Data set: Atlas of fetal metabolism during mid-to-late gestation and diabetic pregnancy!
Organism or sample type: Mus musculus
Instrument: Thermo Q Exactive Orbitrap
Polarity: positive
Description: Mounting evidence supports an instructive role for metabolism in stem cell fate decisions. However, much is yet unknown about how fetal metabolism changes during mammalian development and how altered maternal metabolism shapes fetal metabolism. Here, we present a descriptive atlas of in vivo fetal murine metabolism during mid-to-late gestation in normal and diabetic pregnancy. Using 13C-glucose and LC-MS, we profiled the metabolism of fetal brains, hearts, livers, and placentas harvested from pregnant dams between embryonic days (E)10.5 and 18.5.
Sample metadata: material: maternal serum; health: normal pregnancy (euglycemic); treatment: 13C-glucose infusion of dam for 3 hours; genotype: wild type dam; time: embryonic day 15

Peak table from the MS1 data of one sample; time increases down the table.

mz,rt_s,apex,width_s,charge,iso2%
167.1538,11,2.8e4,30,-,-
212.1181,14,1.3e4,31,-,-
210.1961,14,5.7e3,38,-,-
148.0340,14,4.8e3,21,-,-
422.8670,18,4.2e3,41,-,-
212.1238,21,1.8e4,41,-,-
213.0644,21,4.2e3,31,-,-
171.1236,21,4.1e3,28,-,-
76.0397,25,5.5e3,62,-,-
234.1155,25,5.4e3,34,-,-
321.9123,25,4.5e3,62,-,-
171.1195,35,6.4e3,31,-,-
134.0807,35,4.8e3,48,-,-
233.9810,35,4.7e3,62,-,-
424.3611,35,4.0e3,24,-,-
190.1432,38,4.7e3,62,-,-
213.0154,38,4.1e3,31,-,-
155.1173,42,5.3e3,37,-,-
399.2107,42,4.3e3,48,-,-
171.1732,45,1.0e4,27,-,-
171.0540,45,8.5e3,30,-,-
424.1842,45,5.3e3,45,-,-
171.0893,52,9.2e3,34,-,-
382.0388,52,5.3e3,58,-,-
300.9268,52,4.6e3,51,-,-
135.1164,52,4.2e3,34,-,-
212.1378,55,1.5e4,38,-,-
239.1280,55,5.0e3,58,-,-
193.1428,55,4.9e3,55,-,-
478.0265,55,4.9e3,62,-,-
166.0493,55,4.2e3,44,-,-
106.9715,55,3.7e3,34,-,-
212.1785,59,4.7e4,27,-,-
171.1197,59,6.7e3,27,-,-
204.1589,59,5.4e3,62,-,-
210.0713,59,4.8e3,17,-,-
299.2568,59,4.5e3,31,-,-
255.0683,59,4.3e3,62,-,-
211.1433,59,4.2e3,14,-,-
212.0586,62,4.9e4,17,-,-
201.1844,62,4.9e3,44,-,-
209.1280,62,4.7e3,55,-,-
139.0749,62,4.4e3,27,-,-
422.1818,62,4.0e3,24,-,-
175.1184,66,4.4e3,41,-,-
186.1062,69,7.7e3,58,-,-
234.1713,69,5.5e3,27,-,-
181.0894,69,4.5e3,51,-,-
104.0743,69,4.1e3,34,-,-
538.0101,69,4.0e3,31,-,-
236.0804,72,4.1e3,55,-,-
478.9728,82,2.6e5,17,-,-
491.7943,85,3.0e5,15,-,-
405.5231,85,2.9e5,20,-,-
427.2636,85,2.9e5,12,-,-
576.3673,85,2.6e5,12,-,-
126.0790,85,2.4e5,12,-,-
463.7815,88,3.0e5,17,-,-
85.5070,88,2.7e5,17,-,-
391.2828,88,2.5e5,20,-,-
87.0626,88,2.3e5,22,-,-
92.8438,88,2.3e5,20,-,-
89.8406,88,1.6e5,11,-,-
564.9127,91,2.9e5,25,-,-
308.2938,91,2.5e5,11,-,-
90.0657,91,2.4e5,14,-,-
85.1716,91,2.3e5,16,-,-
87.3991,91,1.8e5,14,-,-
165.1632,93,3.0e5,27,-,-
135.1164,93,2.8e5,30,-,-
585.3724,93,2.8e5,25,-,-
297.2330,93,2.6e5,25,-,-
429.3713,93,2.6e5,23,-,-
280.3002,93,2.6e5,16,-,-
820.5817,93,2.5e5,28,-,-
107.0855,93,2.4e5,41,-,-
296.2937,93,2.1e5,25,-,-
226.2158,96,3.1e5,30,-,-
304.2468,96,3.0e5,23,-,-
348.2006,96,2.9e5,33,-,-
105.0688,96,2.4e5,22,-,-
140.3816,96,2.3e5,22,-,-
299.2568,99,2.9e5,22,-,-
81.0692,99,2.8e5,27,-,-
579.5439,99,2.6e5,19,-,-
478.2912,99,2.5e5,19,-,-
350.3254,99,2.4e5,19,-,-
163.1475,99,2.2e5,14,-,-
295.5284,99,2.1e5,31,-,-
70.8197,99,1.8e5,19,-,-
279.2309,102,3.1e5,27,-,-
502.2910,102,3.1e5,31,-,-
105.0698,102,3.0e5,27,-,-
323.3043,102,2.9e5,47,-,-
247.2340,102,2.9e5,22,-,-
272.2574,102,2.8e5,22,-,-
149.1320,102,2.8e5,22,-,-
179.1788,102,2.8e5,22,-,-
256.1537,102,2.2e5,33,-,-
306.2051,102,2.1e5,17,-,-
262.1639,104,3.1e5,25,-,-
319.2730,104,2.6e5,17,-,-
426.3564,104,2.6e5,25,-,-
424.3404,104,2.5e5,17,-,-
542.3213,104,2.4e5,25,-,-
191.1635,104,2.2e5,14,-,-
246.1691,107,3.1e5,11,-,-
111.0804,107,2.7e5,28,-,-
128.1067,107,2.6e5,42,-,-
265.2434,107,2.6e5,28,-,-
266.1589,107,2.5e5,14,-,-
329.2787,107,2.2e5,25,-,-
115.0752,110,3.1e5,34,-,-
243.2059,110,3.0e5,14,-,-
365.2995,110,3.0e5,14,-,-
400.3404,110,2.8e5,25,-,-
215.1270,110,2.7e5,19,-,-
644.4853,110,2.3e5,14,-,-
417.1526,110,2.0e5,11,-,-
433.1483,110,1.9e5,19,-,-
179.0631,113,2.8e5,14,-,-
123.0802,113,2.6e5,25,-,-
278.1588,113,2.5e5,22,-,-
343.2941,113,2.5e5,11,-,-
264.2080,115,3.0e5,19,-,-
111.1168,115,3.0e5,28,-,-
239.1747,115,3.0e5,11,-,-
518.3204,115,2.9e5,49,-,-
185.1167,115,2.1e5,19,-,-
183.1373,115,1.6e5,23,-,-
227.1269,115,1.5e5,28,-,-
218.1379,118,2.9e5,29,-,-
226.1430,118,2.4e5,34,-,-
213.1588,118,2.3e5,14,-,-
274.1639,118,1.9e5,14,-,-
230.1390,118,1.9e5,136,-,-
72.0437,118,1.9e5,20,-,-
121.1009,121,2.0e5,26,-,-
233.1278,121,1.6e5,26,-,-
277.2348,121,1.3e5,23,-,-
118.0650,124,1.1e5,29,-,-
127.1115,127,1.0e5,36,-,-
282.3126,130,2.8e5,21,-,-
280.2328,130,1.9e5,24,-,-
144.1014,130,1.0e5,51,-,-
460.2804,132,2.6e5,12,-,-
197.0929,132,1.8e5,30,-,-
162.1120,132,1.6e5,52,-,-
266.1588,132,1.2e5,18,-,-
223.1532,132,1.1e5,36,-,-
280.2377,132,9.1e4,18,-,-
280.1966,135,1.3e5,17,-,-
875.7847,135,1.1e5,27,1,-
441.1501,135,9.7e4,24,-,-
214.1429,135,8.2e4,33,-,-
156.1015,138,2.9e5,58,-,-
100.0759,138,2.7e5,36,-,-
280.3845,138,2.3e5,18,-,-
86.0604,138,2.2e5,37,-,-
183.1122,138,1.6e5,36,-,-
201.1788,138,8.3e4,24,-,-
922.7790,138,6.5e4,30,-,-
313.3200,141,2.4e5,47,-,-
132.1016,141,1.4e5,40,-,-
461.3360,141,9.7e4,27,-,-
546.3511,141,8.5e4,21,-,-
210.1093,141,8.2e4,40,-,-
385.3409,144,3.0e5,45,-,-
171.1201,144,1.7e5,46,-,-
218.1744,144,1.6e5,37,-,-
192.1835,144,1.1e5,34,-,-
261.1257,144,1.1e5,37,-,-
276.1448,144,8.8e4,19,-,-
203.1269,144,8.2e4,43,-,-
202.0525,144,7.4e4,40,-,-
874.7807,148,1.4e5,51,-,-
251.0476,148,7.7e4,43,-,-
243.0968,148,6.5e4,31,-,-
257.1484,148,4.4e4,121,-,-
150.0579,151,2.8e5,38,-,-
404.3257,151,2.0e5,21,1,-
189.1309,151,1.9e5,58,-,-
170.0958,151,1.6e5,197,-,-
123.0582,151,1.4e5,15,-,-
159.1124,151,1.2e5,44,-,-
609.3428,151,1.1e5,21,-,-
123.0394,151,1.1e5,9,-,-
304.2987,151,8.4e4,35,-,-
400.2426,151,8.0e4,139,-,-
124.0966,151,7.9e4,31,-,-
123.0495,151,5.4e4,15,-,-
204.0685,151,4.9e4,41,-,-
175.0961,151,4.5e4,22,-,-
136.0389,154,1.2e5,31,-,-
124.0522,154,9.8e4,22,-,-
177.0654,154,3.9e4,34,-,-
130.0860,157,1.5e5,56,-,-
201.1926,157,1.1e5,22,-,-
123.0710,157,9.6e4,25,-,-
434.3353,157,7.7e4,19,-,-
153.0859,157,5.2e4,25,-,-
125.0707,157,5.2e4,214,-,-
153.0458,157,5.0e4,38,-,-
323.1088,157,4.8e4,22,-,-
217.1063,157,4.1e4,118,-,-
380.0855,160,2.8e5,51,-,-
160.0964,160,2.8e5,92,-,-
176.1276,160,1.9e5,38,-,-
154.0494,160,1.6e5,41,-,-
123.0192,160,1.2e5,25,-,-
123.0406,160,1.1e5,25,-,-
248.1674,160,9.2e4,37,-,-
234.1327,160,7.5e4,105,-,-
410.0957,160,6.7e4,34,-,-
130.0649,160,6.3e4,48,-,-
175.0475,160,6.2e4,31,-,-
197.0568,160,4.6e4,22,-,-
228.1222,160,4.3e4,137,-,-
246.1327,160,3.9e4,109,-,-
163.0612,160,3.6e4,31,-,-
332.3301,160,3.5e4,19,-,-
236.0723,160,3.5e4,64,-,-
192.0684,163,2.1e5,52,-,-
176.0371,163,1.8e5,54,-,-
194.1169,163,1.1e5,297,-,-
231.1331,163,9.6e4,54,-,-
250.0926,163,7.6e4,28,-,-
220.1360,163,7.0e4,41,-,-
212.0133,163,6.4e4,28,-,-
105.0336,163,6.0e4,28,-,-
153.0444,163,5.9e4,38,-,-
206.0842,163,5.8e4,19,-,-
244.9967,163,4.8e4,34,-,-
160.0423,163,3.0e4,45,-,-
297.1434,163,2.9e4,35,-,-
188.0913,166,2.9e5,51,-,-
146.0807,166,2.0e5,109,-,-
271.0737,166,1.9e5,45,-,-
190.0493,166,1.6e5,47,-,-
262.0231,166,1.4e5,44,-,-
116.0706,166,1.2e5,69,-,-
190.0858,166,9.0e4,44,-,-
178.0528,166,8.9e4,44,-,-
350.1698,166,3.6e4,31,-,-
157.0967,166,2.6e4,81,-,-
139.0498,169,2.0e5,61,-,-
121.0396,169,3.4e4,39,-,-
237.1325,169,2.7e4,32,-,-
232.1170,169,2.6e4,78,-,-
148.1328,172,2.9e5,41,-,-
232.1535,172,2.6e5,48,1,-
142.0859,172,1.9e5,42,-,-
212.1030,172,6.6e4,41,-,-
109.0318,172,5.7e4,32,-,-
118.1226,172,4.0e4,39,-,-
211.1433,172,4.0e4,58,-,-
295.3098,172,3.9e4,42,-,-
230.1014,172,2.6e4,36,-,-
286.1023,176,1.7e5,48,1,-
168.1015,179,1.7e5,42,-,-
168.0651,179,1.4e5,36,-,-
128.0704,179,3.5e4,90,-,-
170.0807,179,3.1e4,58,-,-
329.0036,179,2.9e4,230,-,-
178.0892,179,2.7e4,39,-,-
282.1491,179,2.7e4,20,-,-
212.0801,179,2.4e4,42,-,-
218.1206,179,2.2e4,46,-,-
235.1685,179,2.1e4,62,-,-
199.1686,179,2.1e4,93,-,-
129.0656,179,1.7e4,39,-,-
189.1480,179,1.6e4,77,-,-
169.0603,182,2.6e5,49,1,-
219.0177,182,1.3e5,49,-,-
151.0611,182,1.2e5,48,-,-
154.0607,182,6.7e4,58,-,-
221.0146,182,4.5e4,46,-,-
113.0346,182,3.4e4,39,-,-
308.0838,182,1.7e4,16,-,-
214.0467,182,1.7e4,29,-,-
283.1026,185,1.1e5,42,-,-
377.1441,185,1.9e4,39,-,-
212.0837,188,6.0e4,54,-,-
188.0700,188,5.9e4,46,-,-
134.0808,188,5.3e4,42,-,-
240.9994,188,3.7e4,42,-,-
160.0752,188,3.6e4,39,-,-
236.0442,188,2.9e4,46,-,-
251.1379,188,2.5e4,29,-,-
276.1796,188,2.5e4,81,-,-
434.0369,188,2.1e4,65,-,-
240.1012,188,1.8e4,33,-,-
137.0455,188,1.7e4,39,-,-
117.0545,188,1.5e4,32,-,-
150.1121,192,7.1e4,49,-,-
309.1432,192,6.6e4,42,-,-
228.0621,192,5.4e4,36,-,-
237.1225,192,3.6e4,36,-,-
244.0363,192,3.3e4,29,-,-
136.0753,192,2.0e4,58,-,-
161.0997,192,1.5e4,33,-,-
223.1070,195,1.7e5,46,1,-
180.1013,195,3.6e4,65,-,-
391.9591,195,2.0e4,49,-,-
227.2111,195,1.4e4,26,-,-
224.0909,198,1.1e5,52,1,-
242.0990,198,9.6e4,42,-,-
192.0649,198,6.0e4,49,-,-
228.2677,198,3.6e4,55,-,-
217.1176,202,1.4e5,62,-,-
231.0832,202,6.3e4,33,-,-
226.1276,202,4.1e4,46,-,-
122.0810,202,3.9e4,106,-,-
212.0745,202,2.7e4,29,-,-
234.1498,202,2.3e4,36,-,-
262.1924,202,1.7e4,43,-,-
620.3143,202,1.3e4,16,-,-
255.1217,202,1.3e4,45,-,-
469.0668,202,1.1e4,16,-,-
212.0859,205,6.3e4,64,-,-
257.1121,205,5.0e4,46,-,-
248.0691,205,4.3e4,23,-,-
253.2629,205,4.3e4,49,-,-
151.0861,205,4.1e4,33,-,-
156.0415,205,3.7e4,19,-,-
227.1016,205,2.3e4,84,-,-
212.1167,205,2.2e4,19,-,-
267.0965,205,2.1e4,29,-,-
197.1279,205,1.7e4,39,-,-
253.0244,205,1.5e4,13,-,-
187.1073,205,1.4e4,33,-,-
231.0426,205,1.3e4,16,-,-
273.9535,205,1.3e4,13,-,-
118.0684,205,1.3e4,23,-,-
196.0800,205,1.2e4,20,-,-
145.0492,205,1.2e4,26,-,-
257.9798,208,5.2e4,29,-,-
217.0813,208,5.1e4,65,-,-
268.1030,208,4.1e4,49,-,-
342.2008,208,3.5e4,118,-,-
122.0269,208,2.0e4,49,-,-
313.9822,208,1.8e4,26,-,-
88.0219,208,1.4e4,26,-,-
288.2522,208,1.1e4,13,-,-
173.0916,211,3.1e5,49,1,-
258.1075,211,1.1e5,45,-,-
242.1128,211,9.0e4,45,-,-
261.0278,211,5.0e4,55,-,-
229.2348,211,2.2e4,61,-,-
245.0261,211,2.1e4,16,-,-
203.1019,211,1.9e4,71,-,-
245.0948,211,1.7e4,23,-,-
104.0822,211,1.2e4,30,-,-
196.1173,211,1.2e4,26,-,-
124.0391,214,7.2e4,45,-,-
213.0516,214,6.1e4,35,-,-
126.0660,214,5.2e4,48,-,-
182.1017,214,2.2e4,39,-,-
384.1782,214,2.1e4,36,-,-
104.0427,214,1.4e4,33,-,-
256.1476,218,9.1e4,45,-,-
186.0755,218,6.3e4,39,-,-
139.0419,218,6.2e4,39,-,-
136.0614,218,5.3e4,32,-,-
293.2574,218,3.7e4,42,-,-
329.1411,218,3.3e4,51,-,-
271.0919,218,3.3e4,48,-,-
234.9817,218,3.0e4,35,-,-
253.1374,218,2.9e4,32,-,-
183.0412,218,2.6e4,48,-,-
179.0907,218,2.4e4,36,-,-
135.0752,218,1.7e4,39,-,-
240.0705,218,1.7e4,20,-,-
143.0698,218,1.5e4,52,-,-
147.0841,218,1.4e4,32,-,-
223.0955,218,1.4e4,29,-,-
258.1690,221,3.0e5,26,1,-
176.0700,221,1.6e5,35,-,-
218.1379,221,1.5e5,51,1,-
171.0758,221,1.5e5,48,-,-
176.0912,221,9.9e4,77,-,-
245.1487,221,5.8e4,115,-,-
174.0755,221,5.5e4,93,-,-
215.1383,221,3.9e4,55,-,-
334.1576,221,3.1e4,51,-,-
210.1330,221,2.3e4,32,-,-
182.0475,221,1.8e4,23,-,-
401.1008,221,1.7e4,19,-,-
114.0560,224,2.5e5,13,-,-
114.0335,224,1.8e5,38,-,-
114.0992,224,1.6e5,16,-,-
168.0319,224,8.7e4,35,-,-
115.0864,224,5.1e4,29,-,-
114.0489,224,4.6e4,32,-,-
395.3363,224,3.7e4,26,-,-
190.0139,224,2.8e4,32,-,-
333.1756,224,2.6e4,13,-,-
600.3531,224,2.6e4,26,-,-
227.1242,227,2.8e5,26,1,-
115.0631,227,1.7e5,35,-,-
